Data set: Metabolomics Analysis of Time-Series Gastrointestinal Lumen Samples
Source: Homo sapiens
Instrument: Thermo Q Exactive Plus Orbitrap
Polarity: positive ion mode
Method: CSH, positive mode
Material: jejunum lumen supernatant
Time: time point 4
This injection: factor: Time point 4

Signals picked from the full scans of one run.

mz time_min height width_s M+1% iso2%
214.1095 5.06 2.7e5 10 - -
519.4904 5.06 1.2e5 2 - -
418.3694 5.07 6.8e5 3 29 -
214.1449 5.07 5.0e5 6 - -
463.4277 5.07 3.4e5 3 42 -
727.5750 5.07 2.1e5 6 60 -
472.9040 5.07 1.9e5 8 - -
505.4747 5.07 1.5e5 3 - -
540.8914 5.07 1.5e5 9 - -
138.1283 5.07 1.3e5 10 - -
239.2256 5.07 1.2e5 8 - -
217.1058 5.07 1.1e5 3 - -
440.3516 5.07 1.1e5 3 - -
429.2418 5.08 5.4e5 7 26 -
808.5898 5.08 3.4e5 3 56 -
449.3392 5.08 2.4e5 5 - -
294.9400 5.08 1.8e5 9 - -
336.2522 5.08 1.5e5 11 - -
700.5754 5.08 1.4e5 2 - -
608.8791 5.08 1.4e5 7 - -
122.0969 5.08 1.1e5 9 - -
494.5681 5.08 1.1e5 3 - -
722.5572 5.08 3.0e5 4 46 -
359.3284 5.09 1.1e5 2 - -
144.9828 5.10 1.2e5 3 - -
130.1618 5.11 1.2e5 16 - -
796.5295 5.11 2.6e5 5 - -
781.0556 5.11 2.1e5 4 - -
838.5124 5.11 1.4e5 4 - -
742.5418 5.11 1.1e5 3 - -
802.6095 5.12 3.4e5 4 40 -
1538.1164 5.12 2.3e5 3 100 -
757.5562 5.12 1.9e5 1 - -
180.1026 5.12 1.8e5 4 - -
799.5357 5.12 1.8e5 4 - -
817.6292 5.12 1.5e5 5 - -
837.0459 5.12 1.4e5 4 - -
862.0462 5.12 1.3e5 3 - -
717.2366 5.13 2.2e5 4 - -
1138.8460 5.13 1.8e5 2 185 -
1434.1772 5.14 5.9e5 3 89 44
1127.3507 5.14 2.5e5 3 118 -
717.9365 5.14 2.3e5 4 - -
1516.1318 5.14 1.7e5 2 - -
189.6395 5.15 6.4e5 4 - -
1118.3573 5.15 6.2e5 3 151 -
189.6450 5.15 3.8e5 4 - -
749.0736 5.15 2.9e5 3 75 -
189.8903 5.15 2.8e5 4 - -
816.6259 5.15 2.6e5 4 - -
350.2950 5.15 2.5e5 2 - -
1152.3532 5.15 2.2e5 3 200 -
804.5541 5.15 2.0e5 4 - -
189.8956 5.15 1.8e5 4 - -
536.5055 5.15 1.7e5 3 - -
1147.8396 5.15 1.6e5 2 - -
755.5493 5.15 6.7e5 5 77 -
179.6457 5.15 6.3e5 4 - -
797.5333 5.15 5.3e5 5 41 -
1475.1583 5.15 5.3e5 3 98 95
1131.8634 5.15 5.0e5 3 108 -
623.3884 5.15 4.5e5 3 21 -
808.0645 5.15 4.4e5 4 - -
875.5515 5.15 4.3e5 6 84 -
773.5698 5.15 4.3e5 5 113 -
179.6508 5.15 4.2e5 4 - -
718.5221 5.15 3.9e5 3 - -
184.8904 5.15 3.0e5 4 - -
214.1095 5.15 3.0e5 5 - -
1166.3573 5.15 2.9e5 3 - -
724.5087 5.15 2.8e5 3 25 -
766.5555 5.15 2.7e5 5 72 99
841.5567 5.15 2.6e5 2 111 -
214.0676 5.15 2.5e5 8 - -
125.0003 5.15 2.4e5 2 - -
802.5494 5.15 2.3e5 3 - -
771.0632 5.15 2.2e5 4 - -
1524.1473 5.15 2.2e5 3 - -
801.5455 5.15 2.1e5 4 - -
736.5668 5.15 2.0e5 3 110 -
184.8955 5.15 1.9e5 4 - -
794.5598 5.15 1.7e5 3 - -
1160.8403 5.15 1.7e5 2 - -
179.8968 5.15 1.4e5 3 - -
828.0514 5.17 1.3e5 4 - -
122.0968 5.17 1.2e5 4 - -
302.1414 5.17 1.1e5 2 - -
131.1629 5.18 6.0e5 18 - -
806.5702 5.18 3.3e5 4 - -
383.3674 5.18 1.8e5 4 - -
865.5241 5.18 1.5e5 4 - -
540.1626 5.18 1.2e5 4 - -
435.3233 5.19 5.0e5 22 - -
943.5387 5.19 1.7e5 2 - -
214.1174 5.20 1.2e5 7 - -
722.5622 5.20 1.2e5 1 - -
359.3284 5.20 1.1e5 3 - -
172.2066 5.21 1.9e5 23 - -
196.1807 5.22 1.6e5 11 - -
158.0352 5.22 1.2e5 7 - -
695.5020 5.23 2.8e5 4 - -
709.5180 5.24 2.2e5 4 - -
652.4521 5.24 3.8e5 4 50 -
607.3935 5.24 3.7e5 3 36 -
586.4408 5.24 2.7e5 4 44 -
631.4984 5.24 1.7e5 3 48 -
196.1791 5.24 1.1e5 10 - -
422.8836 5.24 1.1e5 2 - -
214.1061 5.25 5.2e5 18 - -
694.4986 5.25 4.7e5 4 - -
687.5611 5.25 2.3e5 4 46 -
629.3753 5.25 2.1e5 4 42 -
673.5461 5.25 2.1e5 4 46 -
624.4202 5.25 2.0e5 4 40 -
214.1495 5.26 5.7e5 2 11 -
708.5144 5.26 5.2e5 4 - -
509.5061 5.27 1.7e5 3 - -
806.5702 5.30 3.3e5 5 - -
874.5581 5.30 1.8e5 4 - -
768.5542 5.30 1.1e5 4 44 -
562.5217 5.31 1.8e5 4 24 -
398.8991 5.31 1.3e5 10 - -
584.5035 5.32 2.0e5 4 35 -
198.1968 5.32 1.3e5 10 - -
430.3819 5.33 5.1e5 4 38 -
452.3641 5.33 1.5e5 5 - -
640.5901 5.33 1.4e5 3 27 -
214.0359 5.34 5.3e5 8 - -
414.8697 5.34 1.1e5 5 - -
237.0772 5.34 1.1e5 7 - -
288.9231 5.34 4.8e5 19 - -
216.9235 5.34 4.8e5 18 - -
218.9206 5.34 1.7e5 18 - -
430.2451 5.34 1.5e5 10 - -
214.1457 5.35 6.4e5 5 - -
220.9351 5.35 2.4e5 19 - -
214.0288 5.35 2.2e5 4 - -
252.0466 5.35 1.5e5 8 - -
158.0352 5.35 1.2e5 10 - -
356.9107 5.36 2.5e5 18 - -
466.8867 5.36 1.6e5 10 - -
430.9152 5.37 4.7e5 18 - -
598.8503 5.37 1.3e5 7 - -
211.1943 5.37 1.3e5 6 - -
135.1020 5.37 6.2e5 24 - -
546.4874 5.37 2.4e5 4 44 -
424.8983 5.37 2.0e5 17 - -
214.1495 5.38 6.4e5 5 - -
524.5055 5.38 1.8e5 4 - -
173.0791 5.38 1.2e5 5 - -
472.9038 5.39 2.4e5 17 - -
196.1619 5.39 1.5e5 13 - -
239.2256 5.39 1.4e5 17 - -
429.2417 5.40 5.7e5 12 - -
362.9275 5.40 5.0e5 18 - -
214.1061 5.40 4.3e5 34 - -
320.2573 5.40 3.1e5 19 - -
318.2416 5.40 2.2e5 19 - -
803.5465 5.40 2.0e5 12 57 -
214.1129 5.40 1.8e5 5 - -
488.8743 5.40 1.7e5 17 - -
214.0644 5.40 1.7e5 10 - -
608.8789 5.40 1.6e5 13 - -
336.2521 5.40 1.5e5 18 - -
719.6054 5.40 1.4e5 6 - -
217.1056 5.40 1.3e5 8 - -
346.8821 5.40 1.3e5 10 - -
258.1507 5.40 1.3e5 8 - -
294.9400 5.40 2.2e5 18 - -
396.4211 5.40 1.6e5 3 - -
534.8744 5.40 1.4e5 5 - -
498.9030 5.40 1.1e5 7 - -
196.1598 5.41 1.6e5 14 - -
164.9307 5.41 1.0e5 7 - -
214.0713 5.43 3.3e5 21 - -
213.2286 5.43 1.6e5 6 - -
540.8913 5.43 2.0e5 11 - -
196.1809 5.43 1.6e5 7 - -
605.5524 5.44 5.1e5 3 42 -
214.1094 5.44 3.1e5 12 - -
420.8864 5.44 2.8e5 17 - -
718.5973 5.44 2.6e5 4 - -
352.8989 5.44 2.5e5 17 - -
768.5952 5.44 2.1e5 4 40 -
746.6155 5.44 1.6e5 3 - -
278.8943 5.44 1.5e5 18 - -
866.5859 5.44 1.3e5 2 - -
882.6104 5.45 2.9e5 4 48 -
158.9647 5.45 2.3e5 18 - -
772.5880 5.46 7.5e5 4 50 13
225.2100 5.46 2.0e5 17 - -
494.4130 5.46 1.9e5 17 - -
698.5744 5.46 1.4e5 3 60 -
676.5535 5.46 1.2e5 3 - -
140.0687 5.47 1.4e5 5 - -
214.0297 5.48 3.4e5 4 10 -
449.3391 5.49 2.9e5 3 16 -
520.4381 5.49 1.3e5 5 - -
297.2632 5.49 1.2e5 10 - -
548.4698 5.49 1.1e5 4 - -
422.3280 5.50 1.8e5 11 - -
130.1617 5.50 1.4e5 10 - -
159.0272 5.50 1.3e5 48 - -
158.0199 5.50 1.2e5 6 - -
142.0043 5.50 4.0e5 15 - -
438.3499 5.50 3.1e5 13 - -
753.5916 5.50 1.6e5 5 67 -
302.3067 5.50 1.1e5 2 - -
187.0623 5.51 3.2e5 23 - -
350.2554 5.51 2.2e5 19 - -
359.3283 5.51 1.8e5 5 - -
436.3290 5.51 1.8e5 14 - -
931.4910 5.51 1.7e5 6 28 -
214.9576 5.51 1.2e5 7 - -
775.5397 5.52 3.9e5 5 - -
863.5033 5.52 3.4e5 5 - -
343.3332 5.52 3.2e5 11 - -
810.6047 5.52 1.9e5 3 - -
294.2439 5.52 1.8e5 9 - -
450.3596 5.52 1.7e5 7 - -
792.6247 5.52 1.7e5 2 - -
196.1598 5.52 1.6e5 4 - -
1182.2806 5.52 1.4e5 3 - -
315.2112 5.52 1.3e5 8 - -
187.1269 5.52 1.1e5 5 - -
236.1684 5.53 4.7e5 5 - -
839.6598 5.53 3.7e5 4 - -
188.0548 5.53 2.8e5 52 - -
341.3176 5.53 2.1e5 6 - -
744.5942 5.53 1.6e5 3 - -
197.1682 5.53 1.4e5 18 - -
281.2683 5.53 1.3e5 6 - -
416.3748 5.53 1.2e5 5 - -
738.5842 5.53 1.1e5 3 - -
383.3648 5.53 1.1e5 6 - -
852.6725 5.54 6.3e5 4 53 -
241.1744 5.54 2.4e5 19 - -
1507.0961 5.54 1.9e5 2 - -
789.5010 5.54 1.5e5 4 - -
824.6412 5.54 1.4e5 3 - -
296.2596 5.54 6.2e5 93 - -
718.5965 5.54 1.6e5 4 - -
838.6569 5.55 6.7e5 4 - -
1524.0763 5.55 5.2e5 3 72 34
520.4744 5.55 4.5e5 3 54 -
541.5404 5.55 4.5e5 8 - -
183.6396 5.55 4.0e5 4 - -
1485.1143 5.55 3.2e5 3 106 43
144.8815 5.55 3.2e5 4 - -
192.1403 5.55 2.7e5 3 - -
1546.0579 5.55 2.5e5 3 112 -
183.6448 5.55 2.4e5 4 - -
778.6096 5.55 2.3e5 4 - -
1192.8071 5.55 2.2e5 3 65 -
1519.1189 5.55 2.2e5 2 - -
327.2910 5.55 2.2e5 4 - -
144.8850 5.55 2.2e5 4 - -
298.2752 5.55 2.0e5 5 - -
1221.8342 5.55 1.9e5 4 - -
1568.0403 5.55 1.8e5 5 - -
192.1463 5.55 1.6e5 4 - -
183.8906 5.55 1.5e5 3 - -
1220.8358 5.55 1.3e5 2 - -
192.3920 5.55 1.3e5 3 - -
195.1864 5.55 1.2e5 3 - -
1511.1309 5.56 6.6e5 3 74 39
475.4159 5.56 3.6e5 3 18 -
465.3784 5.56 3.1e5 2 - -
200.0745 5.56 2.9e5 27 - -
304.1817 5.56 2.8e5 4 - -
480.3972 5.56 2.5e5 12 - -
757.6237 5.56 2.3e5 4 33 -
1533.1113 5.56 2.3e5 4 122 -
864.5068 5.56 2.1e5 5 - -
150.0272 5.56 2.0e5 11 - -
576.5369 5.56 1.6e5 2 - -
214.0713 5.57 3.2e5 4 - -
1555.0926 5.58 3.3e5 2 66 -
770.0633 5.58 2.5e5 3 - -
1169.3349 5.58 2.3e5 2 - -
419.3533 5.58 1.9e5 2 - -
190.3941 5.59 7.2e5 5 - -
1520.1675 5.59 7.0e5 4 114 49
804.6257 5.59 5.3e5 6 46 -
1199.7759 5.59 4.7e5 3 102 39
190.3997 5.59 4.3e5 5 - -
818.6409 5.59 4.2e5 6 - -
184.0741 5.59 4.0e5 5 - -
760.9547 5.59 2.6e5 5 - -
190.6501 5.59 1.1e5 6 - -
840.5296 5.60 4.0e5 6 - -
760.9857 5.60 2.6e5 3 - -
762.5522 5.60 1.1e5 5 - -
798.5442 5.61 6.3e5 5 49 29
1162.3617 5.61 4.1e5 3 137 -
761.5261 5.61 3.3e5 3 - -
304.1766 5.61 2.8e5 3 - -
816.5647 5.61 2.8e5 4 91 -
1191.8410 5.61 1.6e5 3 - -
195.6391 5.61 1.6e5 5 - -
214.0331 5.62 7.3e5 41 - -
214.0747 5.62 5.3e5 160 - -
919.0480 5.62 2.1e5 2 - -
297.2631 5.62 1.5e5 5 - -
811.5498 5.62 1.4e5 3 - -
761.2079 5.62 1.4e5 5 - -
918.5451 5.63 4.0e5 6 - -
841.5330 5.63 3.0e5 4 68 21
884.5522 5.63 2.2e5 3 66 -
773.0840 5.63 1.9e5 2 - -
186.2224 5.63 1.5e5 2 - -
214.1447 5.63 5.1e5 10 - -
819.6442 5.63 2.2e5 4 - -
867.5478 5.63 2.1e5 4 - -
986.5346 5.63 2.1e5 2 - -
880.5396 5.63 1.6e5 4 - -
908.5176 5.64 1.8e5 3 31 -
812.0522 5.64 1.3e5 2 - -
919.5502 5.65 1.7e5 5 - -
746.5724 5.66 6.1e5 5 42 -
196.1196 5.66 1.1e5 12 - -
810.6024 5.66 2.6e5 5 51 -
561.5278 5.66 1.4e5 3 - -
796.0796 5.66 1.2e5 3 - -
632.5275 5.67 1.5e5 4 - -
449.3392 5.68 2.5e5 18 25 -
808.5860 5.69 7.4e5 9 39 -
566.4825 5.69 4.6e5 3 37 -
435.3233 5.69 4.6e5 23 - -
563.4696 5.69 3.9e5 4 33 -
876.5737 5.69 2.6e5 9 - -
438.3501 5.69 2.4e5 23 - -
465.3785 5.69 2.3e5 16 - -
608.5277 5.69 2.0e5 4 43 -
522.5992 5.71 3.4e5 5 40 -
214.0673 5.71 1.7e5 5 - -
214.0364 5.72 3.8e5 4 - -
142.0043 5.72 3.5e5 17 - -
639.6426 5.72 1.9e5 3 25 -
214.1164 5.72 1.4e5 7 - -
198.1964 5.72 1.4e5 4 - -
520.5106 5.73 6.4e5 4 44 8
576.4776 5.73 1.6e5 5 48 -
950.7820 5.73 1.6e5 3 - -
215.1058 5.73 1.2e5 7 - -
625.6264 5.73 2.1e5 4 44 -
733.6244 5.73 1.5e5 5 - -
130.1617 5.75 1.2e5 10 - -
748.5880 5.76 8.0e5 5 44 15
877.5767 5.76 1.2e5 3 - -
789.6137 5.77 1.6e5 3 - -
200.1927 5.78 2.1e5 11 - -
812.6199 5.79 2.2e5 5 55 -
415.2741 5.80 2.2e5 22 - -
213.2287 5.80 1.5e5 13 - -
220.0518 5.80 1.5e5 7 - -
214.9575 5.80 1.3e5 10 - -
210.0592 5.80 1.1e5 7 - -
416.3749 5.80 1.0e5 11 - -
196.1598 5.80 1.5e5 6 - -
158.0194 5.80 1.1e5 7 - -
745.6246 5.81 2.2e5 4 37 -
173.0791 5.81 1.1e5 2 - -
139.1235 5.82 6.4e5 54 - -
214.0678 5.82 1.5e5 9 - -
564.5373 5.82 1.2e5 3 - -
225.2101 5.83 2.8e5 13 - -
430.2451 5.83 2.2e5 15 - -
586.5194 5.83 1.8e5 3 49 -
225.1969 5.83 1.6e5 15 - -
167.1549 5.83 1.5e5 6 - -
422.3280 5.83 1.4e5 3 - -
158.0353 5.83 1.2e5 14 - -
291.2441 5.83 1.0e5 4 - -
122.0969 5.83 1.4e5 11 - -
297.2913 5.83 1.4e5 9 - -
243.9425 5.84 1.1e5 3 - -
140.0688 5.84 1.1e5 4 - -
469.3306 5.84 1.0e5 3 - -
135.1020 5.85 6.5e5 4 7 -
540.8915 5.85 2.5e5 20 - -
301.1955 5.85 1.9e5 25 - -
214.1489 5.86 6.5e5 17 - -
196.1809 5.86 1.8e5 19 - -
214.1129 5.86 1.7e5 11 - -
215.1058 5.86 1.2e5 6 - -
430.9153 5.87 5.5e5 21 - -
547.3476 5.87 3.1e5 4 53 14
603.3143 5.87 2.7e5 4 43 -
214.1096 5.87 2.3e5 7 - -
936.7530 5.87 1.9e5 6 48 -
748.5458 5.87 1.2e5 3 37 -
420.8866 5.87 2.9e5 21 - -
941.7097 5.87 2.8e5 7 - -
675.4565 5.87 2.7e5 5 49 -
977.6194 5.87 1.7e5 4 57 -
598.8506 5.87 1.2e5 8 - -
130.1617 5.87 1.2e5 4 - -
422.8837 5.88 1.4e5 5 - -
697.4379 5.88 1.3e5 3 - -
